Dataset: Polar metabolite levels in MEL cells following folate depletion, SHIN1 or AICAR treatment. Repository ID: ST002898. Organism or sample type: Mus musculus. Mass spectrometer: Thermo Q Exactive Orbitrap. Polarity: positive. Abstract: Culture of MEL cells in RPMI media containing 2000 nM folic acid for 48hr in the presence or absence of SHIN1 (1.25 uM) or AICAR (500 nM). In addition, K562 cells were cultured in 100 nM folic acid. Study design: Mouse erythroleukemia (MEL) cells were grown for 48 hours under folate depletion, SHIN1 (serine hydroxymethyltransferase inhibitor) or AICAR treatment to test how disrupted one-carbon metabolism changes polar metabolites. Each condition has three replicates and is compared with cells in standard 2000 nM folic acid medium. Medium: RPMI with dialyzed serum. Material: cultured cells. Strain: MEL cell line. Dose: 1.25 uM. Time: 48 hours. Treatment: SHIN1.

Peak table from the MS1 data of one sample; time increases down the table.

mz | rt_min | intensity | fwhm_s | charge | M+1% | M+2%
244.264 | 2.82 | 2.5e5 | 7 | - | - | -
475.087 | 2.82 | 2.5e5 | 6 | - | - | -
230.102 | 2.82 | 2.3e5 | 17 | - | - | -
442.137 | 2.82 | 2.3e5 | 7 | - | - | -
269.027 | 2.82 | 2.2e5 | 11 | - | - | -
330.066 | 2.83 | 8.8e5 | 8 | 1 | 5 | 4
130.086 | 2.85 | 1.7e6 | 22 | - | - | -
202.180 | 2.85 | 1.7e6 | 23 | 1 | 14 | -
111.055 | 2.85 | 1.7e6 | 11 | - | - | -
223.093 | 2.85 | 1.6e6 | 14 | - | - | -
156.066 | 2.85 | 1.3e6 | 16 | - | - | -
259.043 | 2.85 | 1.3e6 | 10 | - | - | -
207.069 | 2.85 | 1.0e6 | 13 | - | - | -
315.082 | 2.85 | 9.4e5 | 23 | - | - | -
226.035 | 2.85 | 8.5e5 | 11 | - | - | -
240.050 | 2.85 | 8.2e5 | 13 | - | - | -
184.024 | 2.85 | 6.0e5 | 14 | - | - | -
470.132 | 2.85 | 4.8e5 | 7 | 1 | 9 | -
206.103 | 2.85 | 4.8e5 | 13 | - | - | -
128.107 | 2.85 | 4.0e5 | 32 | - | - | -
224.067 | 2.85 | 4.0e5 | 24 | - | - | -
76.039 | 2.85 | 3.9e5 | 10 | - | - | -
156.029 | 2.85 | 3.9e5 | 14 | - | - | -
436.137 | 2.85 | 3.6e5 | 7 | 1 | 11 | 22
315.071 | 2.85 | 3.5e5 | 17 | - | - | -
354.120 | 2.85 | 3.4e5 | 7 | - | - | -
334.077 | 2.85 | 3.3e5 | 16 | - | - | -
236.077 | 2.85 | 3.2e5 | 7 | - | - | -
358.061 | 2.85 | 3.1e5 | 9 | - | - | -
348.326 | 2.85 | 2.9e5 | 30 | - | - | -
317.098 | 2.85 | 2.9e5 | 36 | - | - | -
719.542 | 2.85 | 2.8e5 | 14 | - | - | -
274.112 | 2.85 | 2.4e5 | 17 | - | - | -
364.088 | 2.85 | 2.2e5 | 24 | - | - | -
145.061 | 2.87 | 1.4e6 | 11 | - | - | -
162.088 | 2.87 | 1.1e6 | 10 | - | - | -
159.029 | 2.87 | 7.9e5 | 11 | - | - | -
322.113 | 2.87 | 5.5e5 | 43 | - | - | -
128.034 | 2.87 | 5.3e5 | 14 | - | - | -
152.034 | 2.87 | 2.7e5 | 11 | - | - | -
195.077 | 2.87 | 2.6e5 | 10 | - | - | -
172.116 | 2.87 | 2.3e5 | 11 | - | - | -
292.029 | 2.88 | 2.3e5 | 10 | - | - | -
214.119 | 2.90 | 9.5e5 | 27 | - | - | -
316.084 | 2.90 | 4.9e5 | 8 | - | - | -
229.155 | 2.90 | 4.8e5 | 22 | - | - | -
213.099 | 2.90 | 3.8e5 | 54 | - | - | -
327.066 | 2.90 | 3.8e5 | 10 | - | - | -
100.039 | 2.90 | 3.1e5 | 9 | - | - | -
223.064 | 2.90 | 3.0e5 | 11 | - | - | -
237.048 | 2.90 | 3.0e5 | 17 | - | - | -
286.104 | 2.90 | 2.2e5 | 21 | - | - | -
206.988 | 2.90 | 2.2e5 | 6 | - | - | -
467.132 | 2.90 | 2.1e5 | 9 | - | - | -
351.121 | 2.90 | 9.0e5 | 8 | - | - | -
214.099 | 2.92 | 1.6e6 | 14 | - | - | -
248.077 | 2.92 | 1.5e6 | 29 | 1 | 26 | -
154.050 | 2.92 | 1.2e6 | 14 | - | - | -
300.069 | 2.92 | 7.2e5 | 19 | - | - | -
199.079 | 2.92 | 7.1e5 | 14 | - | - | -
142.050 | 2.92 | 7.0e5 | 22 | - | - | -
265.108 | 2.92 | 6.7e5 | 6 | - | - | -
246.061 | 2.92 | 6.4e5 | 24 | - | - | -
284.331 | 2.92 | 6.2e5 | 42 | - | - | -
182.093 | 2.92 | 5.9e5 | 19 | - | - | -
288.083 | 2.92 | 5.2e5 | 13 | - | - | -
140.034 | 2.92 | 4.4e5 | 11 | - | - | -
241.082 | 2.92 | 4.2e5 | 37 | - | - | -
329.098 | 2.92 | 4.1e5 | 33 | - | - | -
285.058 | 2.92 | 3.8e5 | 16 | - | - | -
283.110 | 2.92 | 3.7e5 | 7 | - | - | -
197.056 | 2.92 | 3.6e5 | 19 | - | - | -
112.039 | 2.92 | 3.4e5 | 17 | - | - | -
400.072 | 2.92 | 3.3e5 | 19 | - | - | -
324.093 | 2.92 | 3.1e5 | 22 | - | - | -
253.082 | 2.92 | 3.1e5 | 24 | - | - | -
227.055 | 2.92 | 3.0e5 | 14 | - | - | -
758.604 | 2.92 | 2.8e5 | 9 | - | - | -
440.121 | 2.92 | 2.5e5 | 10 | - | - | -
91.717 | 2.92 | 2.5e5 | 7 | - | - | -
234.077 | 2.92 | 2.3e5 | 13 | - | - | -
352.088 | 2.92 | 2.3e5 | 17 | - | - | -
252.098 | 2.92 | 2.3e5 | 4 | - | - | -
370.078 | 2.92 | 2.2e5 | 7 | - | - | -
285.089 | 2.92 | 3.9e5 | 7 | - | - | -
263.076 | 2.94 | 1.4e6 | 22 | - | - | -
107.024 | 2.94 | 1.2e6 | 13 | - | - | -
161.045 | 2.94 | 1.1e6 | 22 | - | - | -
179.043 | 2.94 | 9.9e5 | 13 | - | - | -
128.046 | 2.94 | 7.5e5 | 11 | - | - | -
158.058 | 2.94 | 7.2e5 | 13 | - | - | -
148.051 | 2.94 | 5.9e5 | 14 | - | - | -
154.098 | 2.94 | 4.6e5 | 13 | - | - | -
97.076 | 2.94 | 3.5e5 | 6 | - | - | -
190.017 | 2.94 | 3.3e5 | 13 | - | - | -
113.023 | 2.94 | 3.2e5 | 26 | - | - | -
310.113 | 2.94 | 3.2e5 | 22 | - | - | -
379.099 | 2.94 | 2.9e5 | 22 | - | - | -
347.120 | 2.94 | 2.8e5 | 10 | - | - | -
261.072 | 2.94 | 2.7e5 | 13 | - | - | -
274.056 | 2.94 | 2.5e5 | 16 | - | - | -
244.043 | 2.97 | 1.2e6 | 17 | - | - | -
166.061 | 2.97 | 7.7e5 | 13 | - | - | -
158.045 | 2.97 | 6.9e5 | 19 | - | - | -
157.068 | 2.97 | 5.7e5 | 13 | - | - | -
437.122 | 2.97 | 5.7e5 | 10 | 1 | 30 | -
153.030 | 2.97 | 3.8e5 | 10 | - | - | -
352.105 | 2.99 | 1.3e6 | 8 | 1 | 16 | -
318.080 | 2.99 | 1.1e6 | 23 | 1 | 13 | -
157.054 | 2.99 | 6.5e5 | 11 | - | - | -
157.056 | 2.99 | 6.0e5 | 6 | - | - | -
217.071 | 2.99 | 5.3e5 | 14 | - | - | -
233.077 | 2.99 | 4.7e5 | 17 | - | - | -
277.103 | 2.99 | 3.4e5 | 21 | - | - | -
304.103 | 2.99 | 2.7e5 | 20 | - | - | -
436.125 | 2.99 | 2.4e5 | 9 | - | - | -
252.108 | 3.02 | 1.0e6 | 14 | - | - | -
242.114 | 3.02 | 7.2e5 | 42 | - | - | -
239.087 | 3.02 | 4.6e5 | 13 | - | - | -
135.085 | 3.02 | 4.3e5 | 17 | - | - | -
273.119 | 3.02 | 3.8e5 | 7 | - | - | -
104.107 | 3.02 | 3.5e5 | 7 | - | - | -
173.132 | 3.02 | 2.9e5 | 13 | - | - | -
329.053 | 3.02 | 2.8e5 | 13 | - | - | -
434.110 | 3.02 | 2.6e5 | 14 | - | - | -
150.076 | 3.02 | 2.6e5 | 7 | - | - | -
332.097 | 3.02 | 2.4e5 | 7 | - | - | -
314.181 | 3.02 | 3.2e5 | 19 | - | - | -
273.108 | 3.04 | 1.4e6 | 28 | - | - | -
289.055 | 3.04 | 1.3e6 | 20 | - | - | -
288.071 | 3.04 | 7.6e5 | 26 | - | - | -
183.040 | 3.04 | 6.9e5 | 27 | - | - | -
226.046 | 3.04 | 6.7e5 | 23 | - | - | -
238.083 | 3.04 | 5.6e5 | 27 | - | - | -
276.072 | 3.04 | 5.4e5 | 20 | - | - | -
291.119 | 3.04 | 5.0e5 | 34 | - | - | -
285.108 | 3.04 | 4.7e5 | 28 | - | - | -
201.051 | 3.04 | 4.1e5 | 24 | - | - | -
444.063 | 3.04 | 4.0e5 | 10 | - | - | -
74.060 | 3.04 | 3.8e5 | 27 | - | - | -
235.093 | 3.04 | 3.7e5 | 19 | - | - | -
541.083 | 3.04 | 3.1e5 | 11 | - | - | -
156.079 | 3.04 | 2.5e5 | 9 | - | - | -
172.061 | 3.06 | 2.0e6 | 33 | - | - | -
180.077 | 3.06 | 1.8e6 | 13 | - | - | -
454.136 | 3.06 | 7.6e5 | 10 | - | - | -
460.087 | 3.06 | 5.7e5 | 7 | 1 | 10 | -
503.132 | 3.06 | 5.3e5 | 7 | 1 | 36 | -
109.040 | 3.06 | 5.3e5 | 10 | - | - | -
235.081 | 3.06 | 4.6e5 | 14 | - | - | -
81.017 | 3.06 | 4.5e5 | 7 | - | - | -
168.066 | 3.06 | 4.4e5 | 21 | - | - | -
362.072 | 3.06 | 4.3e5 | 19 | - | - | -
229.046 | 3.06 | 3.9e5 | 19 | - | - | -
340.124 | 3.06 | 3.7e5 | 14 | - | - | -
116.071 | 3.06 | 3.6e5 | 32 | - | - | -
524.142 | 3.06 | 3.5e5 | 10 | - | - | -
388.087 | 3.06 | 2.7e5 | 20 | - | - | -
216.070 | 3.06 | 2.4e5 | 20 | - | - | -
143.034 | 3.06 | 2.3e5 | 9 | - | - | -
362.108 | 3.06 | 2.2e5 | 29 | - | - | -
527.153 | 3.09 | 9.1e5 | 9 | - | - | -
327.054 | 3.09 | 8.6e5 | 13 | - | - | -
115.050 | 3.09 | 8.3e5 | 20 | - | - | -
509.130 | 3.09 | 8.2e5 | 9 | - | - | -
295.114 | 3.09 | 7.9e5 | 16 | - | - | -
221.085 | 3.09 | 7.3e5 | 19 | - | - | -
542.080 | 3.09 | 6.4e5 | 11 | 1 | 29 | -
406.028 | 3.09 | 5.8e5 | 10 | 1 | 9 | -
311.109 | 3.09 | 5.4e5 | 11 | - | - | -
442.064 | 3.09 | 5.3e5 | 10 | - | - | -
192.070 | 3.09 | 4.3e5 | 16 | - | - | -
466.137 | 3.09 | 4.1e5 | 10 | 1 | 10 | -
235.119 | 3.09 | 4.1e5 | 13 | - | - | -
245.066 | 3.09 | 3.7e5 | 22 | - | - | -
459.035 | 3.09 | 3.5e5 | 9 | - | - | -
372.040 | 3.09 | 3.4e5 | 13 | - | - | -
465.043 | 3.09 | 3.4e5 | 11 | - | - | -
554.153 | 3.09 | 3.4e5 | 6 | - | - | -
309.129 | 3.09 | 3.3e5 | 11 | - | - | -
244.101 | 3.09 | 3.1e5 | 11 | - | - | -
541.141 | 3.09 | 4.9e5 | 8 | 1 | 15 | -
386.129 | 3.09 | 4.9e5 | 17 | - | - | -
367.135 | 3.09 | 4.1e5 | 19 | 1 | 10 | -
526.157 | 3.09 | 2.1e5 | 9 | - | - | -
264.072 | 3.11 | 7.2e5 | 20 | - | - | -
368.119 | 3.11 | 6.6e5 | 21 | - | - | -
233.066 | 3.11 | 4.7e5 | 14 | - | - | -
350.108 | 3.11 | 3.6e5 | 20 | - | - | -
231.061 | 3.11 | 3.4e5 | 24 | - | - | -
130.159 | 3.11 | 3.0e5 | 10 | - | - | -
424.090 | 3.11 | 2.6e5 | 21 | - | - | -
303.082 | 3.11 | 2.5e5 | 40 | - | - | -
321.129 | 3.11 | 2.4e5 | 9 | - | - | -
192.076 | 3.14 | 8.4e5 | 13 | - | - | -
612.158 | 3.14 | 5.8e5 | 9 | - | - | -
170.056 | 3.14 | 4.9e5 | 10 | - | - | -
539.141 | 3.14 | 4.4e5 | 8 | - | - | -
334.094 | 3.14 | 4.4e5 | 10 | 1 | 8 | -
159.077 | 3.14 | 3.5e5 | 29 | - | - | -
324.129 | 3.14 | 3.1e5 | 11 | - | - | -
129.066 | 3.14 | 2.5e5 | 9 | - | - | -
352.124 | 3.14 | 2.4e5 | 6 | - | - | -
540.137 | 3.14 | 2.0e6 | 8 | - | - | -
245.113 | 3.16 | 1.8e6 | 19 | - | - | -
134.045 | 3.16 | 1.5e6 | 13 | - | - | -
187.108 | 3.16 | 1.0e6 | 14 | - | - | -
346.077 | 3.16 | 9.9e5 | 15 | - | - | -
277.119 | 3.16 | 8.7e5 | 15 | 1 | 22 | -
299.087 | 3.16 | 8.3e5 | 26 | - | - | -
144.066 | 3.16 | 8.2e5 | 36 | - | - | -
167.093 | 3.16 | 7.3e5 | 11 | - | - | -
248.113 | 3.16 | 7.0e5 | 33 | - | - | -
168.077 | 3.16 | 4.9e5 | 16 | - | - | -
292.066 | 3.16 | 4.2e5 | 17 | - | - | -
173.092 | 3.16 | 4.1e5 | 30 | - | - | -
528.157 | 3.16 | 3.6e5 | 13 | - | - | -
240.179 | 3.16 | 3.4e5 | 14 | - | - | -
431.080 | 3.16 | 3.0e5 | 16 | - | - | -
270.155 | 3.16 | 3.0e5 | 9 | - | - | -
374.072 | 3.16 | 2.7e5 | 14 | - | - | -
749.622 | 3.16 | 2.7e5 | 7 | - | - | -
203.103 | 3.16 | 2.7e5 | 20 | - | - | -
112.039 | 3.16 | 2.6e5 | 10 | - | - | -
282.109 | 3.16 | 2.6e5 | 17 | - | - | -
145.050 | 3.16 | 2.5e5 | 7 | - | - | -
297.108 | 3.16 | 2.4e5 | 19 | - | - | -
307.114 | 3.16 | 2.4e5 | 24 | - | - | -
409.098 | 3.16 | 2.3e5 | 11 | - | - | -
153.066 | 3.16 | 2.2e5 | 9 | - | - | -
97.040 | 3.18 | 1.4e6 | 9 | - | - | -
144.982 | 3.18 | 1.1e6 | 19 | - | - | -
200.072 | 3.18 | 1.0e6 | 13 | - | - | -
272.124 | 3.18 | 8.0e5 | 17 | - | - | -
140.082 | 3.18 | 6.7e5 | 13 | - | - | -
146.981 | 3.18 | 6.2e5 | 14 | - | - | -
428.097 | 3.18 | 6.1e5 | 9 | - | - | -
265.103 | 3.18 | 3.9e5 | 10 | - | - | -
509.093 | 3.18 | 3.6e5 | 9 | - | - | -
498.146 | 3.18 | 3.3e5 | 9 | 1 | 13 | -
325.124 | 3.18 | 3.2e5 | 11 | - | - | -
298.113 | 3.18 | 2.8e5 | 10 | - | - | -
312.165 | 3.18 | 2.6e5 | 9 | - | - | -
130.086 | 3.18 | 2.6e5 | 13 | - | - | -
313.103 | 3.18 | 2.6e5 | 14 | - | - | -
130.050 | 3.21 | 1.4e6 | 26 | - | - | -
405.119 | 3.21 | 1.3e6 | 11 | - | - | -
170.093 | 3.21 | 1.2e6 | 17 | - | - | -
193.084 | 3.21 | 8.7e5 | 13 | - | - | -
405.132 | 3.21 | 6.3e5 | 10 | - | - | -
142.620 | 3.21 | 5.9e5 | 17 | - | - | -
426.125 | 3.21 | 5.6e5 | 19 | - | - | -
419.147 | 3.21 | 5.4e5 | 9 | - | - | -
318.042 | 3.21 | 4.3e5 | 13 | - | - | -
88.039 | 3.21 | 3.8e5 | 23 | - | - | -
227.103 | 3.21 | 3.7e5 | 20 | - | - | -
245.100 | 3.21 | 2.9e5 | 9 | - | - | -
257.113 | 3.21 | 2.9e5 | 17 | - | - | -
188.092 | 3.21 | 2.5e5 | 16 | - | - | -
379.152 | 3.21 | 2.5e5 | 9 | - | - | -
390.156 | 3.23 | 2.0e6 | 7 | - | - | -
494.130 | 3.23 | 1.1e6 | 7 | - | - | -
204.087 | 3.23 | 1.0e6 | 30 | - | - | -
510.090 | 3.23 | 6.2e5 | 10 | - | - | -
601.102 | 3.23 | 6.0e5 | 17 | - | - | -
148.097 | 3.23 | 5.5e5 | 20 | - | - | -
146.081 | 3.23 | 5.2e5 | 14 | - | - | -
286.091 | 3.23 | 3.9e5 | 29 | - | - | -
72.044 | 3.23 | 3.6e5 | 14 | - | - | -
84.044 | 3.23 | 3.2e5 | 13 | - | - | -
124.039 | 3.23 | 2.9e5 | 16 | - | - | -
511.159 | 3.23 | 4.4e5 | 9 | 1 | 47 | -
400.153 | 3.23 | 2.4e5 | 7 | - | - | -
487.140 | 3.23 | 2.4e5 | 9 | - | - | -
295.064 | 3.25 | 2.0e6 | 11 | - | - | -
355.064 | 3.25 | 1.8e6 | 14 | 1 | 22 | -
121.069 | 3.25 | 1.5e6 | 16 | - | - | -
217.087 | 3.25 | 1.3e6 | 10 | - | - | -
184.108 | 3.25 | 1.1e6 | 11 | - | - | -
318.135 | 3.25 | 8.6e5 | 6 | - | - | -
340.132 | 3.25 | 6.6e5 | 6 | 1 | 25 | -
364.105 | 3.25 | 6.5e5 | 11 | - | - | -
236.077 | 3.25 | 6.4e5 | 23 | - | - | -
374.038 | 3.25 | 6.3e5 | 10 | 1 | 8 | -
556.168 | 3.25 | 5.7e5 | 10 | - | - | -
161.092 | 3.25 | 4.1e5 | 14 | - | - | -
430.056 | 3.25 | 3.0e5 | 10 | - | - | -
435.142 | 3.25 | 2.6e5 | 7 | - | - | -
415.118 | 3.25 | 2.5e5 | 11 | - | - | -
423.125 | 3.25 | 2.4e5 | 14 | - | - | -
413.134 | 3.25 | 2.3e5 | 9 | - | - | -
358.198 | 3.25 | 2.2e5 | 9 | - | - | -
517.109 | 3.25 | 2.2e5 | 7 | - | - | -
549.192 | 3.25 | 2.2e5 | 7 | - | - | -
404.135 | 3.25 | 2.2e5 | 13 | - | - | -
391.104 | 3.26 | 1.5e6 | 10 | - | - | -
261.061 | 3.26 | 1.2e6 | 15 | 1 | 21 | -
279.135 | 3.26 | 4.4e5 | 17 | - | - | -
192.097 | 3.28 | 1.5e6 | 9 | - | - | -
189.087 | 3.28 | 1.4e6 | 21 | - | - | -
114.055 | 3.28 | 8.9e5 | 14 | - | - | -
484.147 | 3.28 | 7.9e5 | 9 | 1 | 23 | -
199.108 | 3.28 | 5.5e5 | 19 | - | - | -
192.018 | 3.28 | 4.2e5 | 7 | - | - | -
175.072 | 3.28 | 3.9e5 | 23 | - | - | -
175.080 | 3.28 | 3.6e5 | 13 | - | - | -
596.147 | 3.28 | 3.2e5 | 19 | - | - | -
226.180 | 3.28 | 3.0e5 | 24 | - | - | -
476.082 | 3.28 | 2.4e5 | 10 | - | - | -
263.088 | 3.28 | 2.2e5 | 6 | - | - | -
247.109 | 3.28 | 2.1e5 | 6 | - | - | -
541.206 | 3.28 | 4.4e5 | 7 | 1 | 14 | -
532.076 | 3.28 | 2.1e5 | 9 | - | - | -
453.103 | 3.30 | 1.8e6 | 7 | - | - | -
278.104 | 3.30 | 1.6e6 | 11 | 1 | 12 | -
299.105 | 3.30 | 1.3e6 | 6 | 1 | 18 | -
259.093 | 3.30 | 1.3e6 | 26 | 1 | 11 | -
198.076 | 3.30 | 1.3e6 | 14 | - | - | -
386.138 | 3.30 | 1.1e6 | 9 | 1 | 16 | -
306.082 | 3.30 | 9.5e5 | 18 | - | - | -
414.082 | 3.30 | 5.5e5 | 11 | 1 | 10 | -
469.184 | 3.30 | 5.1e5 | 7 | - | - | -
126.055 | 3.30 | 5.0e5 | 16 | - | - | -
383.161 | 3.30 | 4.7e5 | 8 | - | - | -
272.040 | 3.30 | 4.6e5 | 19 | - | - | -
200.103 | 3.30 | 3.5e5 | 26 | - | - | -
385.141 | 3.30 | 3.4e5 | 10 | - | - | -
192.051 | 3.30 | 3.0e5 | 6 | - | - | -
371.110 | 3.30 | 2.5e5 | 9 | - | - | -
316.066 | 3.30 | 2.3e5 | 4 | - | - | -
398.147 | 3.33 | 1.1e6 | 10 | 1 | 16 | -
372.107 | 3.33 | 7.0e5 | 7 | - | - | -
387.071 | 3.33 | 6.2e5 | 11 | - | - | -
206.103 | 3.33 | 5.3e5 | 20 | - | - | -
612.138 | 3.33 | 4.6e5 | 7 | - | - | -
486.090 | 3.33 | 4.6e5 | 13 | - | - | -
397.150 | 3.33 | 4.4e5 | 5 | - | - | -
230.102 | 3.33 | 3.8e5 | 16 | - | - | -
229.155 | 3.33 | 3.1e5 | 20 | - | - | -
236.113 | 3.33 | 2.9e5 | 13 | - | - | -
256.093 | 3.33 | 2.6e5 | 13 | - | - | -
495.163 | 3.33 | 2.4e5 | 9 | - | - | -
326.049 | 3.33 | 2.3e5 | 14 | - | - | -
452.107 | 3.33 | 2.2e5 | 7 | - | - | -
485.093 | 3.33 | 2.1e5 | 11 | - | - | -
378.120 | 3.33 | 2.1e5 | 11 | - | - | -
470.132 | 3.33 | 4.4e5 | 10 | - | - | -
173.056 | 3.35 | 2.0e6 | 13 | - | - | -
137.035 | 3.35 | 1.3e6 | 19 | - | - | -
381.119 | 3.35 | 1.3e6 | 16 | - | - | -
285.072 | 3.35 | 1.3e6 | 20 | 1 | 19 | -
209.053 | 3.35 | 1.0e6 | 16 | - | - | -
508.165 | 3.35 | 9.2e5 | 7 | 1 | 25 | -
408.114 | 3.35 | 8.5e5 | 17 | - | - | -
427.161 | 3.35 | 7.1e5 | 9 | - | - | -
280.103 | 3.35 | 6.8e5 | 53 | - | - | -
507.168 | 3.35 | 4.6e5 | 7 | - | - | -
287.099 | 3.35 | 4.2e5 | 8 | - | - | -
188.069 | 3.35 | 4.1e5 | 10 | - | - | -
747.574 | 3.35 | 3.8e5 | 13 | - | - | -
341.108 | 3.35 | 3.7e5 | 10 | - | - | -
508.077 | 3.35 | 3.5e5 | 14 | - | - | -
253.128 | 3.35 | 3.4e5 | 21 | - | - | -
277.109 | 3.35 | 3.4e5 | 7 | - | - | -
442.137 | 3.35 | 3.2e5 | 11 | - | - | -
246.061 | 3.35 | 3.1e5 | 14 | - | - | -
542.153 | 3.35 | 2.7e5 | 10 | - | - | -
422.147 | 3.35 | 2.7e5 | 11 | - | - | -
413.085 | 3.35 | 2.5e5 | 11 | - | - | -
274.092 | 3.35 | 2.3e5 | 20 | - | - | -
248.237 | 3.35 | 2.2e5 | 6 | - | - | -
318.099 | 3.35 | 5.1e5 | 9 | - | - | -
499.182 | 3.35 | 4.8e5 | 7 | - | - | -
237.023 | 3.37 | 4.6e5 | 16 | - | - | -
227.066 | 3.37 | 3.7e5 | 20 | - | - | -
532.131 | 3.37 | 2.9e5 | 7 | - | - | -
768.588 | 3.37 | 2.8e5 | 7 | - | - | -
783.572 | 3.37 | 2.8e5 | 16 | - | - | -
261.072 | 3.37 | 2.3e5 | 14 | - | - | -
344.114 | 3.38 | 6.1e5 | 11 | - | - | -
432.104 | 3.38 | 3.1e5 | 14 | - | - | -
540.155 | 3.38 | 3.0e5 | 13 | - | - | -
339.108 | 3.40 | 7.3e5 | 11 | - | - | -
345.060 | 3.40 | 6.5e5 | 12 | - | - | -
350.038 | 3.40 | 4.8e5 | 13 | - | - | -
254.038 | 3.40 | 4.7e5 | 14 | - | - | -
451.008 | 3.40 | 4.3e5 | 10 | - | - | -
165.014 | 3.40 | 4.0e5 | 20 | - | - | -
295.102 | 3.40 | 3.5e5 | 9 | - | - | -
255.170 | 3.40 | 3.3e5 | 14 | - | - | -
562.428 | 3.40 | 2.9e5 | 10 | - | - | -
420.114 | 3.40 | 2.8e5 | 20 | - | - | -
290.019 | 3.40 | 2.6e5 | 6 | - | - | -
756.552 | 3.40 | 2.5e5 | 10 | - | - | -
303.071 | 3.40 | 2.4e5 | 18 | - | - | -
323.081 | 3.40 | 2.3e5 | 16 | - | - | -
539.158 | 3.40 | 2.3e5 | 11 | - | - | -
288.119 | 3.42 | 2.0e6 | 14 | 1 | 14 | -
326.105 | 3.42 | 1.4e6 | 16 | - | - | -
428.107 | 3.42 | 1.0e6 | 13 | - | - | -
